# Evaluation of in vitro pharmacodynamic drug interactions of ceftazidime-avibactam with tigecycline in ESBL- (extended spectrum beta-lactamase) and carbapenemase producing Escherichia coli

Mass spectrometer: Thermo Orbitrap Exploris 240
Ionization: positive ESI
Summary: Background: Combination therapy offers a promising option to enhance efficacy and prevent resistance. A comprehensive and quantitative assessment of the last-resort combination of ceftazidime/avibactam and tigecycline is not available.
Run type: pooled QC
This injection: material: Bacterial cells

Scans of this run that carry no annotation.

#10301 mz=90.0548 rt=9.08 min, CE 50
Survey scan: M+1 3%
<pre>
44.0494[999]
90.0550[25]
</pre>

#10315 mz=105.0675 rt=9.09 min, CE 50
<pre>
44.0315[25]
56.0494[435]
57.0527[999]
58.0368[99]
74.0599[32]
75.0635[45]
76.9498[23]
79.0542[43]
103.0542[27]
105.0699[104]
</pre>

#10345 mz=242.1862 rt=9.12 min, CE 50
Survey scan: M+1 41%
<pre>
69.0698[190]
70.0649[136]
84.0807[701]
85.0398[228]
86.0964[452]
102.8938[115]
113.1076[302]
141.1020[423]
197.1646[237]
225.1599[999]
</pre>

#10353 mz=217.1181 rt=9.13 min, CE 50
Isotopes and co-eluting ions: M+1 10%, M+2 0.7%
<pre>
70.0650[999]
217.1175[19]
</pre>

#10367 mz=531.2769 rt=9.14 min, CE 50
<pre>
70.0652[999]
126.9404[362]
216.2027[328]
504.2399[372]
</pre>

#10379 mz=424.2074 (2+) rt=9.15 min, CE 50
<pre>
92.9183[126]
102.0548[253]
123.0445[146]
130.9756[118]
136.0756[999]
165.0548[442]
182.0817[523]
215.1392[771]
228.4242[724]
243.1339[203]
247.1078[422]
293.1131[425]
307.6429[128]
315.9282[133]
</pre>

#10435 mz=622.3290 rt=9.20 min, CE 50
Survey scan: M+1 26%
<pre>
70.0651[999]
133.0191[552]
182.0939[578]
338.7841[576]
</pre>

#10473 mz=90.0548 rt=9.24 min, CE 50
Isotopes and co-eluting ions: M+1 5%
<pre>
44.0494[999]
90.0548[52]
</pre>

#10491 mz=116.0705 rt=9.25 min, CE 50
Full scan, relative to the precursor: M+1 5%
<pre>
70.0651[999]
116.0706[212]
</pre>

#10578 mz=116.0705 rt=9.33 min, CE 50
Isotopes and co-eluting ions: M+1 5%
<pre>
70.0650[999]
116.0706[205]
</pre>

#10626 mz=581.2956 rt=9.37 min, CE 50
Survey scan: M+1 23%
<pre>
70.0652[258]
77.0467[156]
81.3817[157]
111.1670[149]
156.7785[190]
228.3982[322]
228.4287[999]
437.6613[150]
</pre>

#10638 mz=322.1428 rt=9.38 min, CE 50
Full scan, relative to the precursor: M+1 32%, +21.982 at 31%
<pre>
56.0498[299]
70.0648[334]
72.0808[849]
74.0237[999]
129.1023[697]
166.0533[922]
</pre>

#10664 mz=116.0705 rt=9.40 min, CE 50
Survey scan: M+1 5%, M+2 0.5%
<pre>
70.0651[999]
116.0706[189]
</pre>

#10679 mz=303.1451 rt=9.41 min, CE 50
<pre>
70.0653[78]
83.0606[82]
95.0601[60]
110.0712[999]
120.0806[366]
156.0770[532]
264.2419[49]
</pre>

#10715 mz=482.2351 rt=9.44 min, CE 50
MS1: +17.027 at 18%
<pre>
228.4092[999]
228.4398[148]
337.5921[123]
383.3551[120]
</pre>

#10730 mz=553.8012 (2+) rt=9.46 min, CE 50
<pre>
143.1178[314]
228.4288[999]
527.3840[311]
936.4949[314]
</pre>

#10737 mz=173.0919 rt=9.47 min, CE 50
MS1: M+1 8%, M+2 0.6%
<pre>
70.0651[999]
173.0923[37]
</pre>

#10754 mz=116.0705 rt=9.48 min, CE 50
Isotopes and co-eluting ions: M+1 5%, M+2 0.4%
<pre>
70.0651[999]
116.0706[197]
</pre>

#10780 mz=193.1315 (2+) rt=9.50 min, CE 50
<pre>
51.4095[30]
60.0557[55]
60.9031[30]
62.7856[29]
70.0650[999]
86.0964[137]
87.4652[32]
102.5165[32]
116.0708[49]
121.5091[31]
158.0925[33]
175.1190[125]
228.4015[112]
228.4333[111]
288.2058[88]
334.3732[31]
349.3909[34]
</pre>

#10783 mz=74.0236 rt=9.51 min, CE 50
<pre>
42.8807[17]
44.0494[69]
46.0652[19]
56.0494[999]
56.2063[18]
57.0334[478]
58.8699[16]
67.7443[18]
69.9572[18]
74.0235[36]
</pre>

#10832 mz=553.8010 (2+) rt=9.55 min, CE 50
<pre>
115.0865[183]
127.0866[459]
143.1180[574]
145.1850[145]
155.0803[188]
183.1501[192]
187.1078[445]
228.4009[872]
228.4331[999]
230.6144[137]
244.1295[214]
737.1274[145]
812.7620[153]
821.4595[217]
835.4827[253]
919.4802[168]
936.4933[386]
</pre>

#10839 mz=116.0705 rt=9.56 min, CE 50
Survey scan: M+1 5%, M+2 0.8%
<pre>
70.0651[999]
116.0706[195]
</pre>

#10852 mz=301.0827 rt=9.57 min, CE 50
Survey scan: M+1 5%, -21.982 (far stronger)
<pre>
70.0655[760]
84.0808[757]
110.0960[556]
170.0423[999]
301.0847[519]
</pre>

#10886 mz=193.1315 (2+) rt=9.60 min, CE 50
<pre>
50.8231[41]
52.3464[45]
60.0558[73]
70.0650[999]
86.0968[166]
110.0716[43]
129.4320[49]
136.0754[74]
175.1190[114]
193.1340[51]
220.0029[39]
228.3965[146]
228.4288[466]
288.2022[50]
</pre>

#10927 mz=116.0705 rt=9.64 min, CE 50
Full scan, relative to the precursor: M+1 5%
<pre>
70.0650[999]
116.0706[220]
</pre>

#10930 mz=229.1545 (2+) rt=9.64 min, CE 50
<pre>
70.0650[999]
71.0685[13]
72.0807[95]
84.0443[82]
84.0807[18]
86.0964[22]
116.0708[12]
118.0862[21]
137.1077[18]
183.1131[42]
229.1550[32]
</pre>

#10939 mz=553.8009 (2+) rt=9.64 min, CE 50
<pre>
126.5135[307]
127.0869[500]
129.4383[305]
143.1182[999]
155.0810[673]
187.1081[762]
228.4240[620]
244.4090[312]
439.6261[297]
720.8945[356]
835.4783[355]
862.6775[348]
999.2020[352]
</pre>

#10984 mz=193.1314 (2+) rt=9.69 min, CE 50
<pre>
55.3674[15]
60.0558[41]
63.6031[13]
65.8469[16]
69.0698[18]
70.0651[999]
86.0964[181]
91.0543[24]
95.0603[21]
110.0710[24]
116.0709[30]
116.9319[13]
119.0492[25]
120.3484[13]
130.0974[29]
136.0754[131]
158.0929[28]
175.1191[133]
187.9057[15]
228.4171[215]
282.4913[13]
288.2032[76]
</pre>

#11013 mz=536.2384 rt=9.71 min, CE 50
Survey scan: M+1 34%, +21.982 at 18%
<pre>
64.8269[282]
70.0651[777]
80.1955[282]
228.4092[999]
</pre>

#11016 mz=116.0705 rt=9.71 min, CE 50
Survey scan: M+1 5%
<pre>
70.0651[999]
116.0706[213]
</pre>

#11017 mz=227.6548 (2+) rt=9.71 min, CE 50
<pre>
70.0651[999]
71.0684[15]
81.0335[12]
84.0807[146]
86.0964[56]
115.0864[10]
116.0709[10]
129.1022[46]
130.0862[43]
147.1129[56]
183.1495[72]
211.1444[16]
244.1658[56]
</pre>

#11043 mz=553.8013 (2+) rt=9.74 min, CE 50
<pre>
127.0865[307]
131.8907[144]
143.1185[524]
155.0815[402]
164.9881[142]
169.6026[136]
187.1073[268]
228.4058[999]
228.4365[290]
566.0458[150]
600.7317[138]
835.4731[158]
936.4937[233]
938.5301[138]
</pre>

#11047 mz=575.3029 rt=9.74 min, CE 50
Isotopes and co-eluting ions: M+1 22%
<pre>
63.9383[401]
70.0652[999]
84.0808[969]
148.0143[469]
148.0295[456]
258.1456[850]
398.2332[464]
429.3244[467]
</pre>

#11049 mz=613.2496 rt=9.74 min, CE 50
<pre>
70.0651[999]
72.0734[268]
82.9460[266]
84.0806[408]
116.1283[301]
195.1124[310]
258.1460[952]
</pre>

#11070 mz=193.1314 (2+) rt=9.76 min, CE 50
<pre>
60.0556[46]
69.0698[23]
70.0651[999]
71.0682[19]
72.0808[11]
86.0964[170]
95.0604[17]
110.0712[25]
112.0870[14]
116.0705[46]
130.0979[19]
156.1132[21]
158.0924[30]
175.1190[138]
271.1769[13]
288.2035[100]
</pre>

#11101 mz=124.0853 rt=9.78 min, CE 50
<pre>
56.0494[377]
83.0605[272]
106.0746[313]
124.0866[999]
</pre>

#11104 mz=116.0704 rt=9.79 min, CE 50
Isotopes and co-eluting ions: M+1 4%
<pre>
70.0650[999]
116.0705[212]
</pre>

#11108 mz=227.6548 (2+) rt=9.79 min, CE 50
<pre>
56.0498[10]
58.0653[11]
69.0697[12]
70.0650[999]
71.0688[11]
72.0808[17]
84.0445[38]
84.0807[163]
86.0963[65]
99.0918[15]
104.6938[11]
110.0715[22]
116.0712[28]
129.1020[47]
130.0866[47]
147.1004[10]
147.1124[58]
181.1330[10]
183.1497[85]
211.1449[28]
226.1532[12]
244.1648[57]
</pre>

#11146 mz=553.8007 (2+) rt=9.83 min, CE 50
<pre>
127.0865[286]
143.1183[476]
155.0822[246]
187.1085[316]
228.3981[244]
228.4291[999]
317.8567[205]
908.4896[180]
936.4879[359]
</pre>

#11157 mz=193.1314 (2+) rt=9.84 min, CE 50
<pre>
60.0556[48]
69.0699[19]
70.0650[999]
71.0685[16]
72.0806[11]
86.0963[159]
112.0871[14]
116.0705[43]
130.0974[17]
156.1134[17]
158.0927[22]
175.1188[140]
228.4174[39]
271.1754[19]
288.2029[99]
</pre>

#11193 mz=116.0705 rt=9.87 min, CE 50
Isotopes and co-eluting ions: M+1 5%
<pre>
70.0651[999]
116.0706[177]
</pre>

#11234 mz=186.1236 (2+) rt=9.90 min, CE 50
<pre>
53.1884[14]
55.0542[23]
60.0557[51]
70.0650[999]
72.0807[200]
72.8253[15]
76.2929[14]
88.4813[16]
112.0870[15]
116.0709[59]
118.7696[15]
142.0977[36]
158.0926[35]
172.6196[16]
175.1011[24]
175.1189[145]
228.4131[47]
274.1864[84]
303.3098[15]
</pre>

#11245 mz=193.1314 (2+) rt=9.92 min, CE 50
<pre>
53.3653[11]
60.0556[53]
70.0650[999]
71.0688[26]
74.9893[12]
86.0964[170]
97.0749[11]
112.0873[19]
115.0863[19]
116.0710[46]
130.0979[16]
156.1128[13]
158.0927[24]
175.1192[144]
177.9949[11]
228.4176[123]
288.2031[110]
</pre>

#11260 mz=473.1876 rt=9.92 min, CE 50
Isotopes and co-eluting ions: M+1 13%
<pre>
69.0698[277]
70.0289[554]
70.0651[999]
84.0445[677]
85.0395[333]
96.9724[275]
113.1075[362]
130.0501[487]
140.8456[254]
141.1025[863]
148.0603[319]
211.1079[904]
</pre>

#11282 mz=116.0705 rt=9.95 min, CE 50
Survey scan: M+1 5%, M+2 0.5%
<pre>
70.0650[999]
116.0705[191]
</pre>

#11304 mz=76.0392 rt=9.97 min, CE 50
<pre>
59.0675[426]
76.0392[999]
</pre>

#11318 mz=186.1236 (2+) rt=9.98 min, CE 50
<pre>
55.0543[25]
60.0556[65]
62.2406[13]
68.0496[15]
70.0651[999]
71.0684[15]
72.0807[208]
84.0813[15]
89.4786[12]
116.0708[39]
140.1436[15]
142.0979[25]
158.0926[36]
175.1188[140]
228.4173[100]
257.1619[17]
274.1873[103]
275.1924[13]
320.7624[13]
</pre>

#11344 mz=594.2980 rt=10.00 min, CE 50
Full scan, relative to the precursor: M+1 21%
<pre>
70.0652[999]
80.0495[595]
99.9721[511]
173.1298[726]
196.8596[557]
294.2372[519]
395.3133[545]
</pre>

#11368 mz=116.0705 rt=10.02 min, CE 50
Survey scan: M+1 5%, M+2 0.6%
<pre>
70.0651[999]
116.0705[208]
</pre>

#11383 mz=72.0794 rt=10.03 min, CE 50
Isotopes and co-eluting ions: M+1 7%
<pre>
42.0337[10]
53.0385[15]
55.0541[999]
56.0494[15]
57.0572[173]
72.0807[875]
</pre>

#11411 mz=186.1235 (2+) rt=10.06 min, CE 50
<pre>
58.6251[83]
59.1287[70]
70.0650[999]
72.0809[231]
176.6052[74]
228.4101[158]
274.1897[124]
</pre>
